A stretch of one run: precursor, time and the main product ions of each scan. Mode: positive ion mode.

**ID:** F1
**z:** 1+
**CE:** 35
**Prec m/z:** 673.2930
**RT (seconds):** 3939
269.1394[7]
297.0498[18]
331.2623[10]
363.1908[7]
433.2405[11]
475.2733[6]
493.2435[100]
494.3082[29]
507.3009[16]
511.2438[78]
512.2460[24]
525.2454[63]
526.2404[20]
543.2226[63]
544.3203[15]
597.3557[45]
598.4181[17]
623.3597[11]
641.3024[98]
642.2968[37]
655.2866[16]
656.4086[6]
END

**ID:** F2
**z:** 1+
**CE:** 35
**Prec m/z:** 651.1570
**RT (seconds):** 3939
271.0388[100]
433.2234[7]
519.1271[75]
565.2142[5]
END

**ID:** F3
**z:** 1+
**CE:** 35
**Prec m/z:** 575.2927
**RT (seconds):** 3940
409.4588[45]
426.3392[12]
427.3983[100]
444.4066[17]
445.2448[84]
499.3553[25]
557.4242[10]
END

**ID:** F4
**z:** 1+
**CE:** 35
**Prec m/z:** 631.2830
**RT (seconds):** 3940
567.2761[44]
599.0901[100]
END

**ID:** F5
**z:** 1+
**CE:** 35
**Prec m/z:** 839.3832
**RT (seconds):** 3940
333.1313[8]
561.3768[8]
691.4511[7]
708.5010[17]
709.3727[100]
821.3565[5]
END

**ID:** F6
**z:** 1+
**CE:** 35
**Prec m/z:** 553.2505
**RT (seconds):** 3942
191.0207[7]
373.2768[9]
404.3357[11]
405.2889[100]
423.1414[13]
477.2426[7]
535.4005[20]
END

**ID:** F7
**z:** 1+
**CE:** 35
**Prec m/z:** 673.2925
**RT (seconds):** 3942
297.1039[8]
493.1973[22]
494.2648[74]
495.2887[45]
508.4633[15]
511.4224[26]
512.2936[64]
513.2911[62]
525.6205[21]
526.3020[48]
527.2878[30]
543.1492[11]
544.2387[48]
545.3115[24]
598.4675[41]
599.4788[27]
624.3820[9]
625.3694[10]
642.2884[100]
643.3217[96]
656.2878[13]
657.4038[12]
END

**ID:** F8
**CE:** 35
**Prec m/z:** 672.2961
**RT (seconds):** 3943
296.0985[8]
313.2319[5]
331.1690[7]
363.2102[10]
432.3845[12]
433.4340[11]
492.2478[79]
493.3047[29]
506.3438[15]
510.2000[65]
511.3009[20]
524.3208[50]
525.3688[15]
542.3295[40]
543.2460[16]
596.4041[37]
597.4103[18]
622.3863[10]
639.3021[7]
640.3192[100]
653.6052[7]
654.3486[17]
END

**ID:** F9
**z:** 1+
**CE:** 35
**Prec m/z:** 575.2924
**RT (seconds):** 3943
408.4827[5]
409.4009[43]
426.4904[12]
427.4014[100]
444.2407[10]
445.3333[88]
499.3814[30]
556.7028[5]
557.4081[10]
END

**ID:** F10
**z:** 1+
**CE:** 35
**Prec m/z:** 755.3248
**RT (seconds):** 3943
477.3629[6]
606.5724[23]
607.3928[100]
624.3979[4]
625.4098[16]
737.4011[5]
END

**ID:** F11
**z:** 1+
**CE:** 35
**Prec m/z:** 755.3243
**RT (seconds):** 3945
477.3083[7]
606.3360[15]
607.3572[100]
624.5544[4]
625.3007[14]
737.3615[4]
END

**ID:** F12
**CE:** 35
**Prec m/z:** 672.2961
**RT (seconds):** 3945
268.1482[7]
296.1063[11]
297.1769[7]
331.1788[13]
363.2250[6]
432.4329[11]
492.2468[71]
493.2990[31]
506.2289[16]
507.3399[10]
510.1094[63]
511.2635[19]
524.2521[41]
525.2349[16]
542.1107[40]
543.1118[18]
596.3123[31]
597.3927[17]
622.5754[10]
639.4897[9]
640.2877[100]
654.3727[18]
END

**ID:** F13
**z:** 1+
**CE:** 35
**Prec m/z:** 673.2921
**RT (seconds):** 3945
297.0111[13]
435.3527[10]
493.1998[20]
494.2183[81]
495.2922[62]
508.4093[11]
509.2983[10]
511.2906[16]
512.2549[59]
513.3240[74]
525.4872[16]
526.3396[56]
527.2575[35]
543.4009[14]
544.2934[41]
545.3802[23]
598.3471[34]
599.3284[34]
642.2000[90]
643.3140[100]
656.3361[12]
657.4539[12]
END

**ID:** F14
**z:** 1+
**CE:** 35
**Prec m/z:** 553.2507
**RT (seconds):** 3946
191.0520[6]
405.1850[100]
423.2034[11]
477.4167[4]
535.3091[9]
END

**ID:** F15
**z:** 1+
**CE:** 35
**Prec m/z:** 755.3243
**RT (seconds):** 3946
477.3010[7]
607.3287[100]
608.3864[28]
625.3007[18]
737.2982[4]
END

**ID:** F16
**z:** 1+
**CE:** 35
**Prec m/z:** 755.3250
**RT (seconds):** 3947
477.3511[7]
606.6115[23]
607.3664[100]
625.3163[13]
737.3773[4]
END

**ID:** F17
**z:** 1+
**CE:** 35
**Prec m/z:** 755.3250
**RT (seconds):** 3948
477.3557[7]
607.3870[100]
608.3654[22]
625.2822[18]
737.3571[4]
END

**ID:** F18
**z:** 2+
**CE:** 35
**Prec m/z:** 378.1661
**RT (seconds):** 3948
243.1133[59]
256.9565[7]
277.3081[5]
283.9587[7]
369.0040[19]
495.2693[12]
512.1655[28]
513.2399[100]
737.3984[4]
END

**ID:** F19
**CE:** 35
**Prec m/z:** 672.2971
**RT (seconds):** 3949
296.1094[15]
331.3074[10]
363.2873[10]
432.3107[8]
492.2144[100]
493.2545[37]
506.4072[21]
510.1908[93]
511.1721[39]
523.6713[10]
524.3077[57]
525.3359[25]
542.1974[53]
543.2175[26]
564.4059[7]
596.3746[33]
597.3115[15]
622.1537[17]
639.7498[27]
640.4153[94]
653.5278[9]
654.4490[20]
END

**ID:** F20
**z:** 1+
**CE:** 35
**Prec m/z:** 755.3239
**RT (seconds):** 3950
477.3694[6]
607.3986[100]
608.3563[18]
625.2811[18]
END

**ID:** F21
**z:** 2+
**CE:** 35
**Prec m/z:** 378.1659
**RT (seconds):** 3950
243.1389[67]
256.9719[9]
277.2487[6]
284.1471[6]
369.0247[19]
495.2109[11]
512.4302[33]
513.2618[100]
625.3458[5]
737.3810[5]
END

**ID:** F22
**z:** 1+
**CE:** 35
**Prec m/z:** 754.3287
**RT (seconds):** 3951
477.3436[5]
606.3283[100]
607.4518[27]
624.2693[12]
625.3290[4]
736.2355[6]
END

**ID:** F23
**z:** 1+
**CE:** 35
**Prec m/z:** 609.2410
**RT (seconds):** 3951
229.0812[5]
247.0025[12]
271.2351[4]
281.2953[4]
299.2021[19]
317.3151[21]
351.2758[8]
357.2913[6]
375.1899[5]
429.3245[15]
461.3541[16]
479.3716[4]
487.3557[6]
505.2039[14]
515.1774[8]
532.5941[7]
533.3578[100]
563.1852[7]
565.4395[21]
573.3763[17]
591.3250[23]
END

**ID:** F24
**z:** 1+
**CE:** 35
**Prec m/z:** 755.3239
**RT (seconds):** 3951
478.3716[6]
607.3703[19]
608.4221[100]
609.3635[27]
625.4429[4]
626.3286[17]
738.3629[5]
END

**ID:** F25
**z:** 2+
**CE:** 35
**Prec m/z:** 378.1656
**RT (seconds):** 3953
243.1542[60]
257.0637[7]
277.2528[6]
284.0197[9]
369.0378[16]
495.2934[11]
512.2558[24]
513.1965[100]
625.3640[4]
737.2992[5]
END

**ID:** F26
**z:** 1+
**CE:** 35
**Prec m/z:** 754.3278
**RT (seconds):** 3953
477.3599[4]
606.3192[100]
607.3519[28]
624.3516[12]
736.3181[5]
END

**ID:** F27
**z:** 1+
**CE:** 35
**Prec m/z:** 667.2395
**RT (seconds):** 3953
230.8905[7]
271.2197[6]
287.3455[7]
291.2322[10]
323.3033[14]
389.3876[4]
402.9734[7]
419.2565[7]
445.4755[4]
447.4426[7]
490.9401[7]
505.1405[100]
537.3503[15]
545.6978[4]
584.5921[6]
609.6475[6]
614.0905[5]
641.0228[5]
648.7955[20]
649.4178[33]
650.6142[4]
657.4044[5]
END

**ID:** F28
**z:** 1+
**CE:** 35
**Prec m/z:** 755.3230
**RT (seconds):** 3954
478.3395[6]
607.5447[28]
608.3943[100]
609.3690[30]
625.4161[4]
626.2917[18]
627.3491[4]
738.3111[6]
END

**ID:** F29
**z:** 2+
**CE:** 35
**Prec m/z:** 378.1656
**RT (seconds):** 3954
243.1420[54]
244.2281[6]
256.9932[7]
277.1369[5]
284.1194[9]
369.1505[19]
495.1898[12]
512.3819[16]
513.2748[100]
514.3297[10]
737.1820[5]
END

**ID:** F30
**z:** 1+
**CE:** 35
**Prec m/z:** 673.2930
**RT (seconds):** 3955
269.2059[5]
297.0685[13]
313.2853[8]
331.1484[15]
363.1904[7]
433.3121[12]
475.3918[7]
493.1620[100]
507.2982[18]
510.7210[20]
511.3842[65]
524.7838[22]
525.4319[41]
542.6937[20]
543.3608[37]
565.3773[8]
596.7819[10]
597.4665[35]
623.4423[11]
640.4486[17]
641.2675[86]
655.4692[11]
END

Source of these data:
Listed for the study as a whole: Petroselinum crispum, blank sample
Instrument: LTQ-FT (Thermo Fisher Scientific)
Sample: cultivar: Paramount; organism: Petroselinum crispum; treatment: cultivation shelf grown, 15N labeled; tissue: root
Dataset: LC-MS analysis of parsley
